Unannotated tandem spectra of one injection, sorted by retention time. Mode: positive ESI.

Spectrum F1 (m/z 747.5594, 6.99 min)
mz:184.0730 int:75
mz:185.0767 int:13
mz:186.0791 int:9
mz:604.5400 int:24
mz:605.5432 int:18
mz:606.5416 int:100

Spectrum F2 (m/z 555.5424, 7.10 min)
mz:253.2726 int:5
mz:254.2770 int:4
mz:264.2695 int:10
mz:265.2722 int:26
mz:266.2752 int:18
mz:267.2770 int:7
mz:283.2838 int:4
mz:284.2835 int:3
mz:519.5197 int:7
mz:535.5302 int:7
mz:537.5349 int:100
mz:555.5420 int:21

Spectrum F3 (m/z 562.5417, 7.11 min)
mz:133.0878 int:5
mz:177.1219 int:4
mz:195.1227 int:21
mz:377.3368 int:3
mz:479.2126 int:2
mz:517.4598 int:2
mz:544.5209 int:1
mz:562.5367 int:100

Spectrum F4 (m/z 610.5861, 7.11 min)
mz:59.0640 int:14
mz:95.0844 int:1
mz:124.1212 int:1
mz:245.2306 int:1
mz:246.2328 int:1
mz:311.2448 int:1
mz:311.2758 int:1
mz:312.2662 int:4
mz:313.2641 int:2
mz:337.2644 int:2
mz:337.2906 int:2
mz:338.2757 int:3
mz:340.2917 int:1
mz:341.2962 int:1
mz:369.3543 int:1
mz:534.5185 int:3
mz:575.4830 int:9
mz:575.5064 int:12
mz:593.5063 int:6
mz:610.5837 int:100

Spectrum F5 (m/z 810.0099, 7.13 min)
mz:124.9980 int:6
mz:146.9818 int:4
mz:184.0736 int:100
mz:185.0734 int:3
mz:604.5472 int:4
mz:625.5070 int:4
mz:626.5200 int:14
mz:651.5338 int:4
mz:748.5652 int:4
mz:750.5060 int:16
mz:750.5430 int:6
mz:750.5715 int:8
mz:781.6119 int:6
mz:783.6361 int:9
mz:785.5981 int:10
mz:785.6584 int:19
mz:787.6277 int:4
mz:800.6115 int:6
mz:806.5450 int:3
mz:807.6165 int:5
mz:807.6432 int:12
mz:808.0109 int:10

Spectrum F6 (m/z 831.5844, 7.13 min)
mz:184.0733 int:12
mz:185.0703 int:1
mz:185.0895 int:1
mz:467.3488 int:2
mz:467.3697 int:1
mz:506.3593 int:5
mz:528.3419 int:3
mz:528.3724 int:2
mz:529.3543 int:1
mz:629.5491 int:3
mz:648.5619 int:4
mz:689.4466 int:2
mz:690.3073 int:2
mz:744.6021 int:3
mz:748.6000 int:1
mz:772.4828 int:2
mz:772.5220 int:2
mz:772.5501 int:2
mz:772.5676 int:3
mz:772.6397 int:1
mz:773.6149 int:12
mz:773.6541 int:1
mz:791.5037 int:1
mz:813.6799 int:1
mz:828.5529 int:1
mz:831.5926 int:100

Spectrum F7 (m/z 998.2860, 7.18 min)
mz:207.0345 int:1
mz:221.0839 int:1
mz:223.0663 int:1
mz:267.0003 int:2
mz:281.0520 int:6
mz:297.0853 int:1
mz:341.0190 int:6
mz:355.0708 int:17
mz:371.1029 int:17
mz:415.0406 int:1
mz:429.0890 int:14
mz:445.1220 int:11
mz:503.1121 int:6
mz:519.1408 int:3
mz:725.1584 int:1
mz:741.2007 int:1
mz:947.1962 int:1
mz:963.2482 int:8
mz:963.2882 int:2
mz:981.5695 int:1
mz:981.6105 int:1
mz:998.2898 int:100

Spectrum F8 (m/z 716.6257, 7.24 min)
mz:83.0885 int:4
mz:100.1122 int:30
mz:135.1177 int:1
mz:184.0718 int:4
mz:321.2113 int:4
mz:327.2926 int:6
mz:339.2876 int:13
mz:339.3171 int:2
mz:349.2467 int:1
mz:367.3183 int:3
mz:378.2601 int:1
mz:378.2773 int:6
mz:390.2795 int:5
mz:413.7838 int:1
mz:414.2821 int:2
mz:414.3002 int:2
mz:506.3607 int:6
mz:575.5272 int:21
mz:609.2546 int:4
mz:657.3586 int:2
mz:716.6163 int:100

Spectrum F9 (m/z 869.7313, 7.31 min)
mz:184.0732 int:15
mz:811.6678 int:100
mz:869.7184 int:16

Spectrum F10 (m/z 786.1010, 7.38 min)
mz:125.0004 int:3
mz:184.0736 int:100

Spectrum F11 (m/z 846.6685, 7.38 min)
mz:184.0737 int:12
mz:788.6182 int:100
mz:846.6586 int:36

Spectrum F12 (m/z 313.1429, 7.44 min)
mz:65.0385 int:4
mz:91.0554 int:72
mz:149.0236 int:100
mz:205.0854 int:32
mz:239.0703 int:6

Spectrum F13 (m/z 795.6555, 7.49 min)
mz:184.0724 int:5
mz:612.5685 int:49
mz:736.5612 int:100

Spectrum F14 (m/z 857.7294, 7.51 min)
mz:184.0725 int:19
mz:799.6600 int:100

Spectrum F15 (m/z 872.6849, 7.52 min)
mz:184.0731 int:13
mz:814.6328 int:100

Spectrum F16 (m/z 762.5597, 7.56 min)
mz:100.1132 int:5
mz:184.0734 int:13
mz:495.2655 int:2
mz:551.3272 int:3
mz:607.3917 int:5
mz:663.4539 int:10
mz:760.1371 int:1
mz:762.5706 int:100

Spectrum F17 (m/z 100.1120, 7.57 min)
mz:53.0418 int:4
mz:55.0580 int:100
mz:83.0877 int:72
mz:100.1142 int:72

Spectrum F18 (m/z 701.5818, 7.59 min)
mz:59.0634 int:8
mz:125.0022 int:1
mz:184.0748 int:9
mz:581.5499 int:2
mz:603.5079 int:3
mz:603.5529 int:1
mz:641.5322 int:1
mz:683.5878 int:9
mz:701.5762 int:100

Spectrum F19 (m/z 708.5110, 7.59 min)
mz:439.2015 int:5
mz:495.2636 int:16
mz:551.3269 int:21
mz:607.3901 int:29
mz:663.4534 int:59
mz:667.2388 int:8
mz:708.5136 int:100

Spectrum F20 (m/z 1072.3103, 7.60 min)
mz:221.0875 int:1
mz:223.0643 int:1
mz:266.9976 int:1
mz:281.0510 int:4
mz:297.0790 int:1
mz:341.0188 int:4
mz:355.0697 int:12
mz:371.1036 int:13
mz:415.0259 int:1
mz:429.0898 int:7
mz:445.1223 int:12
mz:503.1103 int:6
mz:519.1344 int:3
mz:577.1279 int:1
mz:593.1553 int:1
mz:667.1759 int:1
mz:1021.2200 int:1
mz:1021.2616 int:1
mz:1037.2646 int:10
mz:1037.3184 int:2
mz:1072.3096 int:100

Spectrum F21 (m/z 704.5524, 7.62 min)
mz:184.0739 int:100
mz:185.0766 int:13
mz:282.2754 int:4
mz:313.2740 int:78
mz:341.3028 int:4
mz:341.3177 int:4
mz:364.2545 int:6
mz:392.2950 int:50
mz:420.3234 int:5
mz:436.2789 int:3
mz:563.5335 int:43

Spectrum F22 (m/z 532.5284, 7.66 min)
mz:55.0208 int:3
mz:89.0601 int:5
mz:115.0210 int:4
mz:133.0848 int:2
mz:143.0150 int:13
mz:151.0963 int:31
mz:161.0274 int:4
mz:329.2144 int:21
mz:333.3012 int:3
mz:403.2198 int:3
mz:515.3518 int:7
mz:515.4139 int:62
mz:515.5136 int:5
mz:532.5293 int:100

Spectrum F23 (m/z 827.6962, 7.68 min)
mz:184.0737 int:22
mz:185.0766 int:5
mz:264.2708 int:8
mz:265.2728 int:5
mz:617.6091 int:5
mz:628.6048 int:6
mz:629.6061 int:32
mz:631.6269 int:4
mz:646.6201 int:5
mz:647.6204 int:35
mz:665.6235 int:7
mz:768.5576 int:4
mz:809.6711 int:100
mz:813.6805 int:6
mz:824.9671 int:4

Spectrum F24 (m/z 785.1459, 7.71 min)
mz:86.0965 int:4
mz:184.0721 int:100
mz:760.5878 int:9

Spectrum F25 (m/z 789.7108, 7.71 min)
mz:184.0734 int:100
mz:185.0763 int:39
mz:186.0776 int:15
mz:771.6651 int:8
mz:787.1486 int:3

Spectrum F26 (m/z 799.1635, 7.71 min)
mz:124.9957 int:3
mz:184.0729 int:82
mz:185.0752 int:7
mz:407.3016 int:5
mz:586.5756 int:7
mz:626.5797 int:12
mz:626.6121 int:4
mz:627.5814 int:14
mz:750.5556 int:8
mz:750.5834 int:34
mz:751.5716 int:23
mz:751.5989 int:11
mz:770.6507 int:4
mz:787.6683 int:100
mz:788.5548 int:4
mz:788.6722 int:92
mz:789.6808 int:5

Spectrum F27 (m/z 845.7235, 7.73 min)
mz:184.0735 int:17
mz:787.6704 int:100
mz:845.7213 int:17

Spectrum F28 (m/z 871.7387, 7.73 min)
mz:184.0733 int:15
mz:813.6843 int:100
mz:871.7358 int:19

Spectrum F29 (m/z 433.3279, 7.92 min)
mz:86.1003 int:1
mz:88.1098 int:1
mz:100.1117 int:1
mz:119.0832 int:2
mz:135.0774 int:2
mz:162.9497 int:13
mz:222.0162 int:3
mz:278.2856 int:9
mz:285.6946 int:3
mz:319.1915 int:3
mz:320.1959 int:3
mz:322.1967 int:3
mz:327.2032 int:1
mz:332.1427 int:3
mz:350.1720 int:2
mz:415.4107 int:2
mz:416.2220 int:10
mz:416.2642 int:6
mz:424.3215 int:16
mz:433.3290 int:100

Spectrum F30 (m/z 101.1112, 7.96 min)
mz:55.0586 int:20
mz:56.0608 int:34
mz:59.0634 int:14
mz:59.0713 int:3
mz:60.0465 int:4
mz:83.0869 int:3
mz:84.0914 int:46
mz:101.1146 int:100

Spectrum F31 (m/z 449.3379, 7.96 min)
mz:59.0627 int:70
mz:88.1125 int:4
mz:255.0046 int:7
mz:350.3452 int:10
mz:419.2984 int:7
mz:419.3295 int:9
mz:419.8046 int:29
mz:420.2939 int:2
mz:420.3171 int:15
mz:420.3319 int:4
mz:428.8037 int:9
mz:449.3401 int:100

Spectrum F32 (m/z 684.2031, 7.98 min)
mz:147.0650 int:1
mz:207.0316 int:2
mz:221.0836 int:5
mz:267.0009 int:2
mz:281.0513 int:3
mz:295.1010 int:1
mz:341.0182 int:19
mz:355.0707 int:11
mz:400.9868 int:2
mz:429.0901 int:30
mz:489.0562 int:1
mz:684.2032 int:100

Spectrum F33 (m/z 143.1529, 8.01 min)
mz:59.0632 int:9
mz:60.0458 int:1
mz:84.0815 int:6
mz:101.1087 int:11
mz:102.0911 int:3
mz:126.0859 int:1
mz:143.1537 int:100

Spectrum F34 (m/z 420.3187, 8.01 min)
mz:86.0990 int:1
mz:118.9213 int:1
mz:136.9254 int:1
mz:149.0193 int:1
mz:162.9469 int:12
mz:222.0208 int:4
mz:264.2713 int:7
mz:281.0170 int:3
mz:282.9615 int:1
mz:297.0053 int:4
mz:301.2008 int:1
mz:313.0075 int:6
mz:325.0382 int:9
mz:325.0520 int:2
mz:329.1531 int:1
mz:337.1779 int:1
mz:362.3846 int:4
mz:385.3481 int:2
mz:392.3178 int:3
mz:411.3145 int:22
mz:420.3186 int:100

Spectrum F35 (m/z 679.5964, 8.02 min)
mz:59.0633 int:16
mz:60.0691 int:1
mz:262.2591 int:1
mz:263.2503 int:1
mz:266.2834 int:1
mz:379.2891 int:1
mz:380.2995 int:1
mz:381.2987 int:1
mz:382.3035 int:2
mz:383.3166 int:1
mz:384.3166 int:1
mz:489.3842 int:1
mz:490.4069 int:1
mz:562.5883 int:2
mz:579.6021 int:3
mz:580.5957 int:4
mz:581.5342 int:1
mz:602.5106 int:1
mz:602.5752 int:3
mz:602.6044 int:1
mz:603.5786 int:3
mz:603.6034 int:1
mz:620.5988 int:1
mz:662.5347 int:2
mz:679.5976 int:100

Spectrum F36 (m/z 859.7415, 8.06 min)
mz:184.0727 int:16
mz:801.6860 int:100
mz:859.7355 int:35

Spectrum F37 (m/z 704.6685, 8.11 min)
mz:59.0632 int:8
mz:184.0728 int:16
mz:185.0733 int:2
mz:264.2704 int:1
mz:336.2198 int:1
mz:369.3474 int:1
mz:370.3498 int:1
mz:587.6079 int:1
mz:605.6021 int:1
mz:628.5755 int:1
mz:628.5993 int:1
mz:628.6191 int:1
mz:646.5957 int:2
mz:686.6050 int:1
mz:704.6624 int:100

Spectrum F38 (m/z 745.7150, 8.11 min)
mz:184.0722 int:5
mz:262.2516 int:10
mz:264.2696 int:8
mz:610.5922 int:8
mz:628.6027 int:100
mz:646.6122 int:34
mz:745.7209 int:32

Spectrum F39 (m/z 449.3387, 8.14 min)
mz:59.0626 int:60
mz:350.3423 int:3
mz:419.3137 int:4
mz:420.3132 int:3
mz:449.3374 int:100

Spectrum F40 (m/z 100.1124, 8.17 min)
mz:53.0412 int:3
mz:55.0577 int:100
mz:83.0877 int:79
mz:100.1144 int:72

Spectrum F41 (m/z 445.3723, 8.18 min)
mz:69.0718 int:2
mz:88.1145 int:1
mz:97.0985 int:2
mz:111.1187 int:2
mz:137.0581 int:4
mz:137.1316 int:3
mz:139.0757 int:9
mz:139.1122 int:1
mz:151.0759 int:2
mz:163.1470 int:7
mz:177.0907 int:4
mz:186.1247 int:1
mz:189.1310 int:4
mz:217.1173 int:4
mz:289.2889 int:9
mz:307.3071 int:7
mz:333.0979 int:6
mz:427.3547 int:11
mz:428.3768 int:11
mz:445.3694 int:100

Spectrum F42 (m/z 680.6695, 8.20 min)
mz:59.0637 int:4
mz:439.2015 int:4
mz:495.2631 int:19
mz:551.3271 int:27
mz:565.5466 int:7
mz:607.3873 int:29
mz:663.4508 int:100

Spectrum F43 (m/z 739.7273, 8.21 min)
mz:59.0627 int:7
mz:100.1117 int:10
mz:132.1340 int:3
mz:254.2478 int:6
mz:282.2794 int:100
mz:370.3554 int:43
mz:434.2933 int:8
mz:556.5175 int:20
mz:581.5479 int:23
mz:604.6020 int:14
mz:622.6077 int:66
mz:640.6252 int:100
mz:640.6481 int:19
mz:680.4933 int:30
mz:704.6038 int:5
mz:722.4901 int:47
mz:739.7216 int:5

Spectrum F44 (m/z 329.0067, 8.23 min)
mz:98.9850 int:95
mz:174.9918 int:41
mz:176.9883 int:29
mz:250.9986 int:25
mz:252.9956 int:37
mz:329.0051 int:100

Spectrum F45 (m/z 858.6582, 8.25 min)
mz:184.0742 int:46
mz:385.2685 int:23
mz:385.2835 int:11
mz:474.3709 int:15
mz:633.6401 int:9
mz:675.5302 int:9
mz:717.6224 int:8
mz:758.5659 int:10
mz:759.5318 int:7
mz:759.5843 int:8
mz:763.5143 int:26
mz:775.5399 int:8
mz:793.5328 int:8
mz:793.5625 int:9
mz:795.6831 int:14
mz:798.4810 int:10
mz:798.5599 int:8
mz:799.5242 int:7
mz:800.6484 int:100
mz:813.7086 int:11
mz:815.5876 int:13
mz:823.6100 int:12
mz:837.6870 int:18
mz:838.6756 int:16
mz:838.7172 int:6
mz:839.7016 int:6
mz:840.6962 int:8
mz:841.6152 int:7

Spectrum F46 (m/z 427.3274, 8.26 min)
mz:86.0996 int:1
mz:100.1105 int:1
mz:104.1115 int:1
mz:118.9195 int:1
mz:136.9324 int:1
mz:162.9468 int:13
mz:184.0735 int:3
mz:185.1152 int:1
mz:222.0187 int:6
mz:264.2698 int:11
mz:308.2201 int:1
mz:368.4027 int:2
mz:383.1699 int:1
mz:406.3275 int:2
mz:418.3246 int:24
mz:427.3273 int:100

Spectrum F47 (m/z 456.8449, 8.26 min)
mz:162.9464 int:13
mz:264.2672 int:10
mz:418.3246 int:26
mz:426.8188 int:18
mz:427.3265 int:100
mz:427.8279 int:26
mz:436.3153 int:6
mz:456.8414 int:9

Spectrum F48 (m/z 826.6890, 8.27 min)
mz:184.0733 int:31
mz:654.6130 int:9
mz:778.6068 int:25
mz:815.6989 int:100

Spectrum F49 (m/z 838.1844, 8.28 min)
mz:654.6146 int:64
mz:655.6171 int:11
mz:778.6088 int:100
mz:779.6091 int:30
mz:838.1812 int:22

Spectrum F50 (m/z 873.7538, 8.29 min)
mz:184.0730 int:16
mz:815.7000 int:100
mz:873.7537 int:18

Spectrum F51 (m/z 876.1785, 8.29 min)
mz:184.0732 int:37
mz:185.0742 int:2
mz:530.3580 int:3
mz:633.6505 int:3
mz:654.6216 int:3
mz:655.6055 int:5
mz:690.6484 int:2
mz:764.5380 int:2
mz:778.5999 int:12
mz:778.6332 int:4
mz:779.6127 int:8
mz:794.5490 int:3
mz:795.5996 int:2
mz:815.7059 int:18
mz:816.6253 int:17
mz:816.7078 int:5
mz:817.7063 int:51
mz:837.6829 int:38
mz:838.6771 int:19
mz:838.7133 int:9
mz:845.1857 int:2
mz:845.6568 int:7
mz:846.1690 int:40
mz:854.6364 int:2
mz:855.5918 int:2
mz:876.1782 int:100

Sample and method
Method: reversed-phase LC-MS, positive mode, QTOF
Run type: pooled QC
Data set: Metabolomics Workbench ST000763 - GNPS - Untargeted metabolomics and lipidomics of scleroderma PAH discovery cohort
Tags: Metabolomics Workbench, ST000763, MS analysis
